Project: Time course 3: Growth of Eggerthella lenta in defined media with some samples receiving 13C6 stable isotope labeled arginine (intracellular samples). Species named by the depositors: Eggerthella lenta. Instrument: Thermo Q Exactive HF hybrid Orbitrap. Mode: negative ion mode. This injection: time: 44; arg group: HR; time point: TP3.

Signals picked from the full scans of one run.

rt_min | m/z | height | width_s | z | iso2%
5.12 | 187.8711 | 2.0e4 | 18 | - | -
5.12 | 91.0075 | 1.9e4 | 3 | - | -
5.12 | 190.9388 | 1.6e4 | 8 | - | -
5.12 | 214.8894 | 1.4e4 | 12 | - | -
5.13 | 140.9862 | 5.5e4 | 12 | - | -
5.13 | 187.8130 | 3.1e4 | 21 | - | -
5.13 | 143.0544 | 1.4e4 | 82 | - | -
5.14 | 90.9881 | 5.5e4 | 9 | - | -
5.14 | 236.1141 | 3.6e4 | 4 | - | -
5.14 | 216.8840 | 2.1e4 | 13 | - | -
5.14 | 236.9009 | 2.0e4 | 60 | - | -
5.14 | 179.9028 | 1.4e4 | 42 | - | -
5.15 | 87.0088 | 9.4e4 | 12 | - | -
5.15 | 266.9196 | 1.3e4 | 7 | - | -
5.16 | 241.1198 | 1.3e4 | 7 | - | -
5.20 | 214.8205 | 2.6e4 | 19 | - | -
5.23 | 187.9103 | 2.8e4 | 5 | - | -
5.23 | 190.9790 | 2.1e4 | 7 | - | -
5.23 | 385.8451 | 2.0e4 | 28 | - | -
5.23 | 189.9079 | 1.7e4 | 7 | - | -
5.23 | 189.8121 | 1.5e4 | 13 | - | -
5.24 | 124.9840 | 3.0e4 | 33 | - | -
5.25 | 130.0510 | 1.6e5 | 36 | - | -
5.25 | 187.8575 | 3.8e4 | 12 | - | -
5.29 | 103.9203 | 2.6e4 | 34 | - | -
5.29 | 187.8536 | 1.7e4 | 9 | - | -
5.29 | 274.1123 | 1.7e4 | 8 | - | -
5.29 | 146.9325 | 1.5e4 | 25 | - | -
5.32 | 138.0197 | 1.5e4 | 19 | - | -
5.32 | 128.0717 | 1.4e4 | 86 | - | -
5.34 | 91.0003 | 2.0e4 | 5 | - | -
5.35 | 212.0213 | 1.7e4 | 7 | - | -
5.35 | 134.8942 | 1.3e4 | 26 | - | -
5.36 | 130.0510 | 1.7e5 | 11 | - | -
5.36 | 118.0510 | 1.6e5 | 13 | - | -
5.36 | 111.0201 | 1.5e5 | 17 | - | -
5.36 | 199.8869 | 8.6e4 | 104 | - | -
5.36 | 170.9969 | 3.6e4 | 5 | - | -
5.36 | 203.1039 | 3.5e4 | 61 | - | -
5.36 | 155.8971 | 2.6e4 | 71 | - | -
5.36 | 114.0561 | 2.6e4 | 122 | - | -
5.36 | 195.8946 | 2.3e4 | 67 | - | -
5.36 | 146.9413 | 1.7e4 | 4 | - | -
5.36 | 404.8469 | 1.5e4 | 16 | - | -
5.36 | 242.1764 | 1.5e4 | 22 | - | -
5.36 | 189.0882 | 1.3e4 | 27 | - | -
5.36 | 162.9400 | 1.3e4 | 30 | - | -
5.37 | 153.9001 | 7.6e4 | 98 | - | -
5.40 | 89.0245 | 1.9e5 | 9 | - | -
5.40 | 214.9359 | 2.2e4 | 19 | - | -
5.41 | 145.0254 | 1.6e4 | 3 | - | -
5.44 | 212.1345 | 2.0e4 | 13 | - | -
5.44 | 189.9084 | 1.5e4 | 10 | - | -
5.44 | 190.9794 | 1.4e4 | 7 | - | -
5.45 | 111.0201 | 1.5e5 | 13 | 1 | -
5.45 | 102.0197 | 1.2e5 | 74 | - | -
5.45 | 91.0205 | 4.5e4 | 7 | - | -
5.45 | 187.9107 | 2.8e4 | 11 | - | -
5.45 | 91.0003 | 2.4e4 | 4 | - | -
5.45 | 187.8512 | 2.1e4 | 53 | - | -
5.45 | 113.0089 | 1.5e4 | 11 | - | -
5.46 | 90.9877 | 5.7e4 | 10 | - | -
5.46 | 187.8574 | 3.9e4 | 5 | - | -
5.46 | 190.9248 | 3.0e4 | 5 | - | -
5.46 | 189.8095 | 2.0e4 | 13 | - | -
5.46 | 146.9330 | 1.8e4 | 8 | - | -
5.47 | 102.9488 | 1.5e5 | 27 | - | -
5.47 | 212.0176 | 2.3e4 | 29 | - | -
5.47 | 212.0634 | 1.6e4 | 73 | - | -
5.49 | 187.8135 | 3.3e4 | 8 | - | -
5.49 | 189.8543 | 1.8e4 | 5 | - | -
5.51 | 151.0262 | 1.0e5 | 4 | - | -
5.51 | 248.0803 | 3.2e4 | 5 | - | -
5.51 | 497.1682 | 1.6e4 | 7 | - | -
5.51 | 91.0087 | 1.5e4 | 10 | - | -
5.53 | 89.0245 | 1.6e5 | 5 | - | -
5.53 | 116.0718 | 1.1e5 | 47 | - | -
5.54 | 157.0367 | 1.9e4 | 3 | - | -
5.55 | 192.9109 | 2.5e4 | 75 | - | -
5.55 | 146.0281 | 2.5e4 | 19 | - | -
5.56 | 146.9722 | 1.9e4 | 34 | - | -
5.56 | 91.0077 | 1.8e4 | 7 | - | -
5.57 | 91.0004 | 1.9e4 | 13 | - | -
5.61 | 100.9047 | 1.3e4 | 6 | - | -
5.62 | 91.0193 | 5.0e4 | 13 | - | -
5.62 | 197.9633 | 4.6e4 | 106 | - | -
5.62 | 61.9971 | 4.3e4 | 14 | - | -
5.62 | 146.9982 | 1.5e4 | 43 | - | -
5.64 | 104.0176 | 2.5e4 | 4 | - | -
5.64 | 207.0512 | 1.8e4 | 28 | - | -
5.64 | 187.8533 | 1.5e4 | 11 | - | -
5.65 | 89.0245 | 1.7e5 | 19 | - | -
5.65 | 151.9846 | 1.9e4 | 5 | - | -
5.65 | 185.9496 | 1.5e4 | 66 | - | -
5.66 | 101.9809 | 2.8e4 | 40 | - | -
5.67 | 212.1343 | 2.1e4 | 4 | - | -
5.67 | 190.9790 | 1.5e4 | 11 | - | -
5.69 | 111.0200 | 1.5e5 | 10 | - | -
5.69 | 113.0086 | 1.8e4 | 11 | - | -
5.70 | 283.1872 | 4.5e4 | 4 | - | -
5.72 | 90.9880 | 5.4e4 | 8 | - | -
5.72 | 190.8809 | 1.8e4 | 29 | - | -
5.72 | 214.8236 | 1.6e4 | 18 | - | -
5.72 | 146.9332 | 1.5e4 | 5 | - | -
5.74 | 100.9051 | 1.3e4 | 16 | - | -
5.76 | 283.0973 | 3.6e4 | 3 | - | -
5.76 | 135.0107 | 3.0e4 | 30 | - | -
5.76 | 288.0891 | 2.8e4 | 4 | - | -
5.76 | 305.0792 | 2.8e4 | 4 | - | -
5.76 | 366.0320 | 2.6e4 | 5 | - | -
5.76 | 167.8890 | 1.6e4 | 49 | - | -
5.78 | 146.9720 | 1.8e4 | 11 | - | -
5.80 | 130.0510 | 1.5e5 | 13 | - | -
5.80 | 146.9415 | 1.5e4 | 8 | - | -
5.81 | 140.9862 | 6.4e4 | 31 | - | -
5.81 | 242.0157 | 1.7e4 | 52 | - | -
5.82 | 189.9076 | 1.9e4 | 17 | - | -
5.82 | 212.0872 | 1.4e4 | 5 | - | -
5.82 | 110.0248 | 1.3e4 | 14 | - | -
5.84 | 118.0510 | 1.5e5 | 17 | - | -
5.85 | 273.1282 | 2.1e5 | 9 | 1 | -
5.85 | 61.9971 | 5.1e4 | 7 | - | -
5.85 | 148.0438 | 4.1e4 | 96 | - | -
5.85 | 146.9686 | 2.0e4 | 23 | - | -
5.85 | 117.0434 | 1.4e4 | 12 | - | -
5.86 | 94.9809 | 1.2e5 | 5 | - | -
5.86 | 116.0718 | 1.2e5 | 68 | - | -
5.86 | 91.0191 | 4.5e4 | 6 | - | -
5.89 | 140.9862 | 6.8e4 | 5 | - | -
5.89 | 90.9875 | 5.1e4 | 4 | - | -
5.89 | 214.8219 | 1.4e4 | 14 | - | -
5.90 | 212.0178 | 2.3e4 | 7 | - | -
5.90 | 233.1046 | 1.8e4 | 5 | - | -
5.91 | 264.9475 | 3.1e4 | 81 | - | -
5.91 | 160.8045 | 1.6e4 | 16 | - | -
5.92 | 89.0245 | 1.5e5 | 5 | - | -
5.92 | 61.9792 | 5.2e4 | 8 | - | -
5.92 | 190.8588 | 4.2e4 | 88 | - | -
5.92 | 189.8108 | 2.0e4 | 23 | - | -
5.92 | 146.9328 | 1.6e4 | 10 | - | -
5.94 | 116.9286 | 1.6e5 | 14 | - | -
5.94 | 130.0510 | 1.3e5 | 6 | - | -
5.94 | 340.8360 | 5.1e4 | 109 | - | -
5.96 | 212.1345 | 2.0e4 | 8 | - | -
5.97 | 89.0245 | 1.6e5 | 8 | - | -
5.97 | 102.0197 | 1.2e5 | 5 | - | -
5.97 | 283.0825 | 2.5e4 | 4 | - | -
5.97 | 160.8811 | 1.5e4 | 11 | - | -
5.97 | 162.8789 | 1.4e4 | 7 | - | -
5.97 | 190.9789 | 1.4e4 | 7 | - | -
5.99 | 61.9797 | 4.1e4 | 5 | - | -
5.99 | 187.8160 | 2.7e4 | 6 | - | -
6.00 | 91.0005 | 2.7e4 | 10 | - | -
6.00 | 119.0170 | 1.9e4 | 67 | - | -
6.01 | 386.8416 | 1.3e5 | 113 | - | -
6.03 | 116.9286 | 1.5e5 | 14 | - | -
6.04 | 91.0201 | 5.4e4 | 9 | - | -
6.04 | 187.9096 | 3.4e4 | 9 | - | -
6.04 | 212.1306 | 2.3e4 | 15 | - | -
6.04 | 189.9073 | 2.1e4 | 7 | - | -
6.04 | 146.9721 | 1.6e4 | 12 | - | -
6.04 | 146.9987 | 1.5e4 | 17 | - | -
6.08 | 91.0059 | 6.0e4 | 3 | - | -
6.08 | 90.9872 | 4.4e4 | 13 | - | -
6.09 | 212.0194 | 2.1e4 | 25 | - | -
6.09 | 148.9702 | 1.7e4 | 48 | - | -
6.09 | 240.8711 | 1.3e4 | 73 | - | -
6.10 | 102.9489 | 1.3e5 | 28 | - | -
6.10 | 140.9862 | 7.3e4 | 34 | - | -
6.10 | 240.9111 | 6.8e4 | 120 | - | -
6.10 | 364.8726 | 2.3e4 | 34 | - | -
6.10 | 189.8085 | 1.9e4 | 11 | - | -
6.10 | 189.9044 | 1.8e4 | 7 | - | -
6.10 | 212.0164 | 1.7e4 | 11 | - | -
6.10 | 227.1040 | 1.4e4 | 6 | - | -
6.11 | 185.8658 | 1.7e5 | 98 | - | -
6.11 | 255.8224 | 3.9e4 | 31 | - | -
6.13 | 143.8652 | 1.4e5 | 105 | - | -
6.14 | 91.0191 | 5.1e4 | 8 | - | -
6.14 | 378.8105 | 2.5e4 | 81 | - | -
6.14 | 240.8556 | 1.4e4 | 41 | - | -
6.15 | 170.9970 | 1.3e5 | 5 | - | -
6.15 | 91.0004 | 2.4e4 | 11 | - | -
6.16 | 162.8005 | 2.5e4 | 10 | - | -
6.17 | 90.9880 | 5.6e4 | 20 | - | -
6.17 | 117.0220 | 1.4e4 | 5 | - | -
6.19 | 165.0226 | 8.9e4 | 79 | 1 | -
6.19 | 173.0043 | 3.6e4 | 42 | - | -
6.19 | 200.0234 | 1.9e4 | 49 | - | -
6.20 | 184.0325 | 1.4e5 | 3 | - | -
6.20 | 279.0577 | 8.6e4 | 3 | - | -
6.20 | 157.0135 | 6.7e4 | 3 | - | -
6.20 | 84.0092 | 4.8e4 | 62 | - | -
6.20 | 175.9813 | 4.5e4 | 4 | - | -
6.20 | 185.0358 | 3.7e4 | 2 | - | -
6.20 | 190.9779 | 1.4e4 | 30 | - | -
6.23 | 146.9686 | 2.4e4 | 15 | - | -
6.24 | 146.9331 | 1.7e4 | 5 | - | -
6.25 | 250.8845 | 1.4e4 | 20 | - | -
6.26 | 285.2037 | 4.7e4 | 3 | - | -
6.26 | 146.9720 | 1.7e4 | 11 | - | -
6.28 | 89.0245 | 1.3e5 | 4 | - | -
6.28 | 119.9470 | 7.3e4 | 45 | - | -
6.28 | 91.0201 | 5.2e4 | 8 | - | -
6.28 | 63.9926 | 2.2e4 | 81 | - | -
6.28 | 112.9646 | 1.7e4 | 5 | - | -
6.29 | 160.8811 | 2.8e4 | 8 | - | -
6.29 | 162.8027 | 2.1e4 | 5 | - | -
6.29 | 212.1342 | 2.1e4 | 18 | - | -
6.29 | 189.8122 | 1.8e4 | 5 | - | -
6.30 | 91.0004 | 2.4e4 | 13 | - | -
6.30 | 188.8948 | 1.3e4 | 11 | - | -
6.31 | 187.9097 | 4.1e4 | 8 | - | -
6.31 | 162.8781 | 2.9e4 | 8 | - | -
6.31 | 189.9073 | 2.3e4 | 8 | - | -
6.31 | 235.9538 | 1.4e4 | 25 | - | -
6.31 | 190.9755 | 1.3e4 | 13 | - | -
6.33 | 241.8992 | 1.2e5 | 20 | - | -
6.33 | 259.1125 | 2.3e4 | 7 | - | -
6.33 | 208.9349 | 1.9e4 | 24 | - | -
6.35 | 230.8822 | 1.7e4 | 44 | - | -
6.36 | 187.8152 | 3.8e4 | 8 | - | -
6.36 | 104.9539 | 2.3e4 | 18 | - | -
6.36 | 190.9248 | 1.8e4 | 8 | - | -
6.38 | 174.9563 | 2.7e4 | 49 | - | -
6.38 | 385.8739 | 2.7e4 | 43 | - | -
6.38 | 462.8056 | 1.5e4 | 28 | - | -
6.38 | 146.9327 | 1.4e4 | 15 | - | -
6.39 | 326.9037 | 4.7e4 | 48 | - | -
6.39 | 330.8074 | 3.1e4 | 81 | - | -
6.39 | 240.8556 | 1.8e4 | 18 | - | -
6.40 | 90.9872 | 3.9e4 | 4 | - | -
6.40 | 212.1305 | 2.0e4 | 8 | - | -
6.41 | 408.8236 | 5.3e4 | 59 | - | -
6.41 | 172.9580 | 2.1e4 | 32 | - | -
6.41 | 394.8911 | 1.7e4 | 31 | - | -
6.42 | 61.9791 | 4.8e4 | 7 | - | -
6.42 | 187.8127 | 4.3e4 | 13 | - | -
6.42 | 398.7948 | 2.7e4 | 40 | - | -
6.42 | 189.8093 | 2.7e4 | 21 | - | -
6.42 | 142.9818 | 1.6e4 | 40 | - | -
6.42 | 130.9574 | 1.3e4 | 28 | - | -
6.44 | 258.9161 | 1.0e5 | 109 | - | -
6.44 | 129.9758 | 8.5e4 | 81 | - | -
6.44 | 187.8574 | 5.8e4 | 8 | - | -
6.44 | 90.9880 | 5.5e4 | 16 | - | -
6.44 | 102.9569 | 5.2e4 | 40 | - | -
6.44 | 189.8543 | 3.0e4 | 8 | - | -
6.44 | 170.8842 | 2.9e4 | 19 | - | -
6.44 | 91.0071 | 1.9e4 | 16 | - | -
6.44 | 180.9732 | 1.8e4 | 43 | - | -
6.44 | 254.1249 | 1.4e4 | 4 | - | -
6.45 | 136.9098 | 1.2e5 | 51 | - | -
6.45 | 330.0470 | 5.2e4 | 12 | 1 | -
6.45 | 61.9970 | 5.0e4 | 11 | - | -
6.45 | 248.8873 | 3.6e4 | 48 | - | -
6.45 | 122.8940 | 3.6e4 | 20 | - | -
6.45 | 265.8775 | 3.1e4 | 21 | - | -
6.45 | 121.9441 | 2.8e4 | 39 | - | -
6.45 | 331.9329 | 2.6e4 | 29 | - | -
6.45 | 61.9864 | 2.0e4 | 14 | - | -
6.45 | 160.8343 | 1.9e4 | 15 | - | -
6.45 | 162.8312 | 1.8e4 | 14 | - | -
6.45 | 358.8468 | 1.6e4 | 3 | - | -
6.45 | 145.9918 | 1.4e4 | 4 | - | -
6.46 | 175.0013 | 1.5e4 | 30 | - | -
6.46 | 189.8482 | 1.4e4 | 12 | - | -
6.46 | 128.0621 | 1.4e4 | 25 | - | -
6.47 | 162.8791 | 2.7e4 | 5 | - | -
6.47 | 168.9810 | 2.1e4 | 12 | - | -
6.47 | 189.9084 | 2.1e4 | 5 | - | -
6.47 | 132.8966 | 1.6e4 | 5 | - | -
6.47 | 113.0084 | 1.4e4 | 7 | - | -
6.49 | 124.8857 | 1.8e4 | 9 | - | -
6.49 | 132.8392 | 1.7e4 | 10 | - | -
6.49 | 134.8361 | 1.5e4 | 12 | - | -
6.50 | 100.9052 | 1.7e4 | 13 | - | -
6.50 | 187.0977 | 1.4e4 | 107 | - | -
6.51 | 145.8623 | 3.2e4 | 20 | - | -
6.51 | 92.9201 | 2.8e4 | 65 | - | -
6.51 | 245.8950 | 1.9e4 | 19 | - | -
6.51 | 289.8859 | 1.6e4 | 15 | - | -
6.53 | 321.9040 | 2.9e4 | 21 | - | -
6.53 | 91.0075 | 2.5e4 | 4 | - | -
6.53 | 168.8756 | 2.1e4 | 21 | - | -
6.53 | 387.8430 | 1.9e4 | 81 | - | -
6.53 | 195.9061 | 1.4e4 | 19 | - | -
6.54 | 118.0510 | 1.7e5 | 56 | - | -
6.54 | 182.8967 | 8.4e4 | 49 | - | -
6.54 | 335.8914 | 8.0e4 | 35 | 1 | -
6.54 | 212.8849 | 6.2e4 | 20 | - | -
6.54 | 138.8602 | 4.8e4 | 70 | - | -
6.54 | 243.8993 | 4.5e4 | 19 | - | -
6.54 | 138.9069 | 4.3e4 | 48 | - | -
6.54 | 186.8977 | 3.4e4 | 20 | - | -
6.54 | 159.0857 | 3.0e4 | 36 | - | -
6.54 | 146.0460 | 2.6e4 | 62 | - | -
6.54 | 196.8944 | 2.2e4 | 48 | - | -
6.54 | 128.0374 | 1.5e4 | 5 | - | -
6.54 | 403.8789 | 1.5e4 | 12 | - | -
6.54 | 177.9033 | 1.5e4 | 12 | - | -
6.54 | 146.9691 | 1.4e4 | 5 | - | -
6.55 | 172.8679 | 2.0e5 | 42 | - | -
6.55 | 126.8810 | 1.9e5 | 11 | - | -
6.55 | 128.8781 | 1.2e5 | 36 | - | -
6.55 | 168.8871 | 9.0e4 | 20 | - | -
6.55 | 325.8625 | 7.8e4 | 9 | - | -
6.55 | 376.8128 | 6.1e4 | 80 | 1 | -
6.55 | 123.9020 | 4.6e4 | 125 | - | -
6.55 | 339.8386 | 4.1e4 | 69 | - | -
6.55 | 174.8650 | 4.1e4 | 21 | - | -
6.55 | 189.9055 | 3.6e4 | 9 | - | -
6.55 | 275.8800 | 3.4e4 | 11 | - | -
6.55 | 238.8584 | 2.8e4 | 20 | - | -
6.55 | 122.9756 | 2.7e4 | 35 | - | -
6.55 | 327.8595 | 2.6e4 | 12 | - | -
6.55 | 139.8729 | 2.5e4 | 20 | - | -
6.55 | 130.8752 | 2.1e4 | 23 | - | -
6.55 | 341.8362 | 2.0e4 | 69 | - | -
6.55 | 168.8363 | 2.0e4 | 4 | - | -
6.55 | 279.8570 | 1.9e4 | 20 | - | -
6.55 | 178.9044 | 1.8e4 | 42 | - | -
6.55 | 223.9087 | 1.6e4 | 6 | - | -
6.55 | 117.0421 | 1.3e4 | 19 | - | -
6.56 | 317.8304 | 1.6e5 | 9 | - | -
6.56 | 357.8806 | 3.6e4 | 6 | - | -
6.56 | 229.8744 | 2.5e4 | 10 | - | -
6.56 | 359.8776 | 2.2e4 | 4 | - | -
6.56 | 366.7840 | 1.5e4 | 6 | - | -
6.57 | 162.8001 | 1.1e5 | 8 | - | -
6.57 | 225.8974 | 2.2e4 | 3 | - | -
6.59 | 221.9029 | 1.3e5 | 7 | - | -
6.59 | 159.8452 | 1.2e5 | 3 | - | -
6.59 | 162.8024 | 8.7e4 | 7 | - | -
6.59 | 162.8789 | 7.8e4 | 6 | - | -
6.59 | 319.8275 | 4.3e4 | 4 | - | -
6.59 | 222.8425 | 3.1e4 | 7 | - | -
6.61 | 132.9463 | 8.9e4 | 7 | - | -
6.61 | 164.7967 | 2.6e4 | 4 | - | -
6.62 | 83.9843 | 2.7e4 | 8 | - | -
6.63 | 263.8896 | 1.8e5 | 7 | - | -
6.63 | 160.8793 | 1.0e5 | 9 | - | -
6.63 | 64.9555 | 3.6e4 | 6 | - | -
6.63 | 164.8748 | 3.4e4 | 6 | - | -
6.64 | 166.8332 | 1.9e5 | 9 | - | -
6.64 | 285.8144 | 1.7e5 | 7 | - | -
6.64 | 234.8509 | 1.6e5 | 5 | - | -
6.64 | 82.9720 | 1.6e5 | 5 | - | -
6.64 | 301.8632 | 1.6e5 | 6 | - | -
6.64 | 63.9560 | 1.3e5 | 6 | - | -
6.64 | 64.4553 | 1.3e5 | 6 | - | -
6.64 | 63.9571 | 9.7e4 | 6 | - | -
6.64 | 158.8629 | 9.6e4 | 4 | - | -
6.64 | 64.4563 | 9.6e4 | 5 | - | -
6.64 | 142.9728 | 7.3e4 | 3 | - | -
6.64 | 70.9461 | 6.7e4 | 7 | - | -
6.64 | 196.5855 | 6.4e4 | 8 | - | -
6.64 | 72.9432 | 6.0e4 | 6 | - | -
6.64 | 254.8266 | 5.6e4 | 6 | - | -
6.64 | 87.9726 | 5.1e4 | 6 | - | -
6.64 | 140.9759 | 4.7e4 | 4 | - | -
6.64 | 64.9546 | 4.0e4 | 6 | - | -
6.64 | 217.8502 | 4.0e4 | 5 | - | -
6.64 | 295.8738 | 3.2e4 | 5 | - | -
6.64 | 262.8131 | 2.9e4 | 4 | - | -
6.65 | 283.8173 | 1.8e5 | 7 | - | -
6.65 | 170.8481 | 1.8e5 | 5 | - | -
6.65 | 202.8025 | 1.5e5 | 5 | - | -
6.65 | 220.8532 | 1.4e5 | 4 | - | -
6.65 | 178.8339 | 1.3e5 | 6 | - | -
6.65 | 138.8815 | 1.2e5 | 4 | - | -
6.65 | 223.8395 | 9.1e4 | 7 | - | -
6.65 | 222.8504 | 9.1e4 | 3 | - | -
6.65 | 287.8113 | 8.7e4 | 7 | - | -
6.65 | 215.8769 | 7.8e4 | 7 | - | -
6.65 | 140.9861 | 6.6e4 | 15 | - | -
6.66 | 199.7941 | 1.6e5 | 8 | - | -
6.66 | 199.7959 | 1.1e5 | 9 | - | -
6.66 | 177.8368 | 8.9e4 | 5 | - | -
6.66 | 184.8766 | 6.0e4 | 4 | - | -
6.66 | 199.0116 | 3.8e4 | 4 | - | -
6.66 | 265.8511 | 1.9e5 | 5 | - | -
6.66 | 111.0200 | 1.5e5 | 19 | - | -
6.66 | 197.0263 | 7.4e4 | 7 | - | -
6.66 | 198.5945 | 7.4e4 | 7 | - | -
6.66 | 195.0413 | 5.1e4 | 7 | - | -
6.66 | 176.0387 | 4.8e4 | 13 | - | -
6.66 | 104.0354 | 4.8e4 | 119 | - | -
6.66 | 200.6034 | 4.0e4 | 5 | - | -
6.66 | 134.9434 | 3.7e4 | 6 | - | -
6.67 | 130.0510 | 1.9e5 | 47 | - | -
6.67 | 181.8376 | 1.8e5 | 9 | - | -
6.67 | 166.8361 | 1.8e5 | 5 | - | -
6.67 | 168.8322 | 9.1e4 | 6 | - | -
6.67 | 96.9222 | 6.1e4 | 4 | - | -
6.67 | 207.8915 | 5.7e4 | 8 | - | -
6.67 | 133.0667 | 5.2e4 | 6 | - | -
6.67 | 183.8345 | 5.2e4 | 11 | - | -
6.67 | 177.8448 | 4.5e4 | 7 | - | -
6.68 | 205.8937 | 5.6e4 | 10 | - | -
